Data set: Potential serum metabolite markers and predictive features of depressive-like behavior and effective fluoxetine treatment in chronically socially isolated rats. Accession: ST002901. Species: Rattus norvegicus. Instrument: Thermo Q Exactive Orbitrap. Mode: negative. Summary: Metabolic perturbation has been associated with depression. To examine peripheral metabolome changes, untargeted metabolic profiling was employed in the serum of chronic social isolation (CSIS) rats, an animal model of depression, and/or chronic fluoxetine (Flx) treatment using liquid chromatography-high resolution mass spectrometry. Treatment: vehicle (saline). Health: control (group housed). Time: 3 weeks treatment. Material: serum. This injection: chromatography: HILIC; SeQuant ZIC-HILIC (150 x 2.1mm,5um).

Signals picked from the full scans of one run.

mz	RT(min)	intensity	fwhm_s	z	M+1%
324.924	25.35	1.8e4	73	-	-
77.016	25.35	1.2e4	17	-	-
112.053	25.40	8.2e3	86	-	-
180.924	25.40	8.1e3	202	-	-
75.009	25.51	2.8e5	17	-	-
91.029	25.51	1.9e5	46	-	-
101.025	25.51	1.3e5	50	-	-
77.016	25.51	9.9e3	17	-	-
130.876	25.51	8.9e3	46	-	-
89.034	25.57	4.8e4	33	-	-
292.986	25.57	1.2e4	229	-	-
123.903	25.57	9.6e3	73	-	-
120.902	25.62	5.2e4	43	-	-
269.025	25.62	1.4e4	179	-	-
94.040	25.62	9.0e3	90	-	-
224.909	25.62	8.3e3	142	-	-
386.841	25.68	8.2e3	133	-	-
146.026	25.73	7.9e3	33	-	-
129.057	25.79	2.7e5	47	-	-
141.021	25.79	8.3e3	156	-	-
89.003	25.84	4.8e4	33	-	-
126.906	25.84	1.3e4	66	-	-
77.015	25.90	9.1e3	30	-	-
89.051	26.01	9.3e3	33	-	-
91.029	26.12	1.7e5	37	-	-
75.009	26.23	2.8e5	13	-	-
116.908	26.23	1.5e5	120	-	-
183.849	26.23	6.7e4	183	-	-
77.016	26.23	1.0e4	20	-	-
187.843	26.23	9.5e3	33	-	-
73.971	26.29	6.1e4	264	-	-
89.003	26.29	4.7e4	37	-	-
120.902	26.29	4.5e4	17	-	-
89.023	26.40	2.1e5	94	-	-
210.868	26.40	2.2e4	100	-	-
162.833	26.40	9.1e3	37	-	-
89.022	26.45	2.0e5	77	-	-
159.880	26.51	1.8e5	70	-	-
162.846	26.51	1.1e4	117	-	-
208.935	26.56	9.3e3	70	-	-
66.010	26.62	6.7e4	17	-	-
89.047	26.62	5.3e4	57	-	-
77.016	26.62	1.1e4	20	-	-
132.869	26.73	2.7e5	30	-	-
137.026	26.73	4.3e4	43	-	-
225.000	26.73	2.1e4	279	-	-
75.009	26.79	2.7e5	13	-	-
146.984	26.79	5.9e4	217	-	-
171.948	26.79	1.3e4	179	-	-
235.954	26.79	9.4e3	53	-	-
157.884	26.84	1.6e4	104	-	-
337.013	26.84	8.8e3	113	-	-
141.869	27.01	2.7e5	47	-	-
89.034	27.01	2.3e4	27	-	-
160.852	27.01	1.1e4	70	-	-
89.002	27.06	4.3e4	20	-	-
160.837	27.06	1.0e4	23	-	-
160.836	27.23	1.4e4	70	-	-
162.833	27.29	1.3e4	63	-	-
183.899	27.34	1.1e4	202	-	-
89.048	27.40	4.4e4	20	-	-
61.988	27.45	5.1e5	20	-	-
75.009	27.45	2.4e5	37	-	-
214.881	27.45	2.2e5	108	-	-
66.010	27.45	8.2e4	17	-	-
145.863	27.45	3.3e4	125	-	-
89.004	27.45	2.4e4	40	-	-
139.874	27.45	2.4e4	115	-	-
168.888	27.45	2.0e4	121	-	-
212.885	27.45	1.9e4	64	-	-
148.981	27.45	1.6e4	351	-	-
185.896	27.45	8.5e3	61	-	-
141.869	27.51	3.7e5	60	-	-
126.937	27.51	3.2e5	13	-	-
159.880	27.51	2.8e5	101	1	3
103.041	27.51	2.4e5	27	-	-
129.057	27.51	2.1e5	30	-	-
143.866	27.51	2.1e5	128	-	-
191.856	27.51	1.2e5	134	-	-
122.895	27.51	8.2e4	74	-	-
185.866	27.51	7.5e4	138	-	-
71.014	27.51	5.0e4	168	-	-
120.902	27.51	4.7e4	175	-	-
137.026	27.51	3.9e4	30	-	-
124.892	27.51	2.5e4	105	-	-
186.898	27.51	2.5e4	104	-	-
163.874	27.51	2.4e4	127	-	-
165.907	27.51	1.6e4	175	-	-
315.833	27.51	1.1e4	84	-	-
188.895	27.51	8.0e3	97	-	-
86.000	27.56	2.6e5	150	-	-
158.848	27.56	1.4e5	148	-	-
207.837	27.56	1.8e4	91	-	-
205.840	27.56	1.6e4	118	-	-
162.834	27.56	1.4e4	97	-	-
187.873	27.56	8.7e3	51	-	-
216.877	27.68	6.3e4	108	-	-
86.000	27.85	2.7e5	10	-	-
103.041	27.85	2.2e5	24	-	-
129.057	27.85	2.0e5	51	-	-
89.003	27.85	4.0e4	68	-	-
89.048	27.85	2.3e4	10	-	-
201.822	27.85	8.4e3	115	-	-
317.830	27.85	8.2e3	111	-	-
75.009	27.90	2.1e5	24	-	-
241.899	27.90	1.7e4	92	-	-
137.906	27.90	1.3e4	134	-	-
160.837	27.90	8.9e3	14	-	-
92.035	27.96	4.8e5	34	-	-
66.010	27.96	8.9e4	37	-	-
142.870	27.96	9.7e3	98	-	-
255.822	28.02	3.9e5	92	-	-
257.819	28.02	3.8e5	92	-	-
132.869	28.02	1.6e5	82	-	-
259.816	28.02	1.2e5	92	-	-
219.846	28.02	7.4e4	95	-	-
253.827	28.02	2.5e4	95	-	-
261.813	28.02	1.8e4	92	-	-
89.034	28.02	1.7e4	54	-	-
258.819	28.13	2.9e4	98	-	-
89.016	28.13	2.3e4	27	-	-
149.998	28.13	8.6e3	13	-	-
223.840	28.24	8.1e3	88	-	-
217.850	28.24	7.9e3	44	-	-
125.874	28.30	4.4e4	159	-	-
127.871	28.30	2.7e4	149	-	-
186.865	28.30	9.6e3	156	-	-
260.816	28.30	9.1e3	68	-	-
86.000	28.53	2.5e5	61	-	-
66.010	28.53	1.0e5	127	1	4
83.025	28.53	9.5e4	162	-	-
201.803	28.53	7.7e4	99	-	-
178.881	28.53	7.5e4	92	-	-
193.816	28.53	4.6e4	78	-	-
221.843	28.53	4.1e4	95	-	-
243.899	28.53	3.2e4	112	-	-
180.880	28.53	3.1e4	71	-	-
137.026	28.53	2.6e4	82	-	-
163.909	28.53	2.6e4	248	-	-
256.822	28.53	2.6e4	95	-	-
222.830	28.53	1.9e4	78	-	-
224.827	28.53	1.8e4	78	-	-
213.890	28.53	1.5e4	61	-	-
245.895	28.53	1.3e4	150	-	-
75.009	28.58	1.8e5	44	-	-
138.032	28.58	4.2e4	228	-	-
325.732	28.58	8.8e3	58	-	-
215.887	28.58	8.4e3	102	-	-
164.840	28.64	1.1e4	62	-	-
89.003	28.75	2.7e4	21	-	-
89.035	28.81	1.8e4	24	-	-
323.735	28.81	9.9e3	68	-	-
218.877	28.81	9.6e3	119	-	-
89.034	28.87	1.2e4	68	-	-
87.009	28.92	4.1e5	20	-	-
75.009	28.92	1.6e5	93	-	-
89.047	28.98	2.7e4	72	-	-
89.002	28.98	2.0e4	24	-	-
86.000	29.04	2.3e5	31	-	-
92.035	29.26	3.2e5	31	-	-
132.869	29.26	1.1e5	17	-	-
129.057	29.26	1.1e5	58	-	-
87.009	29.32	4.4e5	27	-	-
116.908	29.32	1.4e5	58	-	-
159.846	29.32	1.1e4	151	-	-
115.922	29.38	4.5e4	48	-	-
145.052	29.38	3.4e4	116	-	-
216.881	29.38	1.0e4	79	-	-
86.000	29.55	2.3e5	14	-	-
89.004	29.55	1.1e4	24	-	-
91.004	29.66	4.8e5	28	-	-
89.048	29.66	2.4e4	17	-	-
89.035	29.66	1.4e4	34	-	-
115.922	29.84	6.8e4	28	-	-
86.000	29.89	2.6e5	21	-	-
83.025	29.89	1.0e5	58	-	-
94.926	29.89	9.8e4	34	-	-
61.989	29.89	1.4e4	31	-	-
92.035	29.95	2.7e5	31	-	-
132.869	29.95	1.1e5	55	-	-
145.052	29.95	3.4e4	21	-	-
230.997	29.95	2.3e4	93	-	-
152.885	29.95	1.1e4	213	-	-
90.010	29.95	9.6e3	59	-	-
89.023	30.13	8.5e4	39	-	-
86.000	30.18	2.7e5	25	-	-
94.926	30.18	1.1e5	21	-	-
129.057	30.18	9.2e4	95	-	-
115.922	30.18	8.2e4	24	-	-
121.945	30.24	8.5e4	114	-	-
138.032	30.24	3.6e4	83	-	-
137.026	30.24	1.8e4	35	-	-
75.009	30.30	9.7e4	21	-	-
145.052	30.30	3.8e4	32	1	9
83.026	30.36	9.6e4	14	-	-
115.922	30.42	8.7e4	32	-	-
89.035	30.53	1.4e4	66	-	-
150.888	30.53	1.2e4	213	-	-
94.926	30.65	1.1e5	39	-	-
134.896	30.65	9.6e4	25	-	-
89.004	30.65	1.1e4	42	-	-
90.028	30.71	2.8e5	10	-	-
116.908	30.77	1.7e5	147	1	2
120.902	30.83	5.2e4	115	-	-
137.026	30.83	1.5e4	42	-	-
91.004	30.89	3.8e5	71	-	-
90.028	30.89	2.9e5	14	-	-
86.000	30.89	2.6e5	60	-	-
83.026	30.89	9.5e4	21	-	-
66.010	30.89	9.1e4	35	1	3
103.041	30.89	6.7e4	60	-	-
135.896	30.95	1.3e4	81	-	-
144.925	31.00	5.3e4	112	-	-
138.032	31.00	3.6e4	35	-	-
134.896	31.06	9.0e4	25	-	-
137.026	31.24	1.6e4	14	-	-
134.896	31.48	1.0e5	32	-	-
87.009	31.53	2.8e5	21	-	-
86.000	31.59	2.5e5	21	-	-
120.903	31.59	5.4e4	49	-	-
144.925	31.59	5.4e4	25	-	-
137.026	31.59	1.5e4	32	-	-
89.022	31.77	5.8e4	18	-	-
94.926	31.83	8.5e4	39	-	-
89.023	31.89	5.9e4	18	-	-
89.034	31.89	1.1e4	18	-	-
87.009	31.95	2.8e5	32	-	-
90.028	31.95	2.8e5	60	-	-
86.000	31.95	2.6e5	18	-	-
115.922	31.95	1.1e5	39	-	-
89.048	31.95	1.2e4	32	-	-
87.009	32.12	2.8e5	28	-	-
92.035	32.12	2.0e5	43	-	-
66.010	32.12	1.1e5	39	-	-
75.009	32.12	9.3e4	71	-	-
96.010	32.12	7.6e4	50	-	-
138.032	32.12	3.4e4	57	-	-
134.896	32.18	1.4e5	46	-	-
125.930	32.18	3.0e4	189	-	-
137.026	32.18	1.3e4	21	-	-
83.025	32.24	8.9e4	21	-	-
89.047	32.30	1.4e4	46	-	-
134.896	32.53	9.5e4	25	-	-
89.022	32.53	6.4e4	42	-	-
87.009	32.59	2.9e5	28	-	-
132.869	32.59	1.3e5	74	-	-
96.010	32.65	5.9e4	28	-	-
125.930	32.65	3.0e4	14	-	-
115.922	32.71	1.1e5	21	-	-
